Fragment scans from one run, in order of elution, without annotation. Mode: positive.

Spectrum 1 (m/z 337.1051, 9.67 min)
#m/z	Relative (%)
102.0563	7
152.1067	7
168.1011	8
190.9069	7
202.9953	5
210.2371	1
294.8890	1
320.2725	7
321.2646	7
333.8398	4
335.2133	8
335.2741	6
335.2963	5
337.1051	100

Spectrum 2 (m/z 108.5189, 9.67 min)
#m/z	Relative (%)
108.0532	100
108.0772	75

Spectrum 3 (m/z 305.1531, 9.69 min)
#m/z	Relative (%)
80.9487	70
113.0600	53
121.0510	36
138.9069	45
194.8675	53
205.1663	65
260.1903	54
260.8872	58
263.8996	38
281.9026	100
283.9027	44
303.1966	99

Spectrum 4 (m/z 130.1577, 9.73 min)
#m/z	Relative (%)
99.5037	31
130.1597	100

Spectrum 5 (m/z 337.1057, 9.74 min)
#m/z	Relative (%)
104.9928	16
167.0888	13
190.9041	11
277.0948	14
319.2905	11
335.2202	9
337.1105	100

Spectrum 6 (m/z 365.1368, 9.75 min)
#m/z	Relative (%)
177.0044	14
225.0735	13
291.1680	25
359.1438	6
363.1205	3
365.1364	100

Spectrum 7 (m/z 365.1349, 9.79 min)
#m/z	Relative (%)
80.9468	30
91.0700	6
185.1193	7
197.0804	15
219.1140	17
250.8595	16
290.1400	16
307.1970	21
333.1133	17
349.3315	24
363.2517	18
363.3359	16
365.1325	100

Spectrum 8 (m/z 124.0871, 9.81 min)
#m/z	Relative (%)
123.0527	1
123.0932	15
123.9707	1
124.0362	3
124.0870	100
124.1322	1
124.1625	1

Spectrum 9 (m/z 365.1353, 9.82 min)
#m/z	Relative (%)
80.9488	26
147.0470	13
158.9767	16
206.8954	15
235.1536	21
247.2549	17
273.1392	14
296.8720	14
304.1711	8
363.1863	19
363.2253	15
365.1362	100

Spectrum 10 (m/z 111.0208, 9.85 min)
#m/z	Relative (%)
99.5270	100

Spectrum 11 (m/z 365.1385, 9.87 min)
#m/z	Relative (%)
219.1357	86
226.9490	95
347.0018	88
347.3102	79
349.1821	100
363.1599	63

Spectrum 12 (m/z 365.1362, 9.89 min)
#m/z	Relative (%)
151.0784	20
296.2585	29
306.2069	22
322.9631	26
347.3071	4
365.1347	100

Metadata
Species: Homo sapiens
MS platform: maXis
Study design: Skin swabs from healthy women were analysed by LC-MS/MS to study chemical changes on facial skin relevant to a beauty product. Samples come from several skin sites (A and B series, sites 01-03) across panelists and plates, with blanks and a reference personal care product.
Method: C18 reverse phase, ESI positive, maXis
Material: facial skin swab
Clinical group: healthy
Extract: ethanol-water 1:1
Study: Shiseido skin samples
Accession: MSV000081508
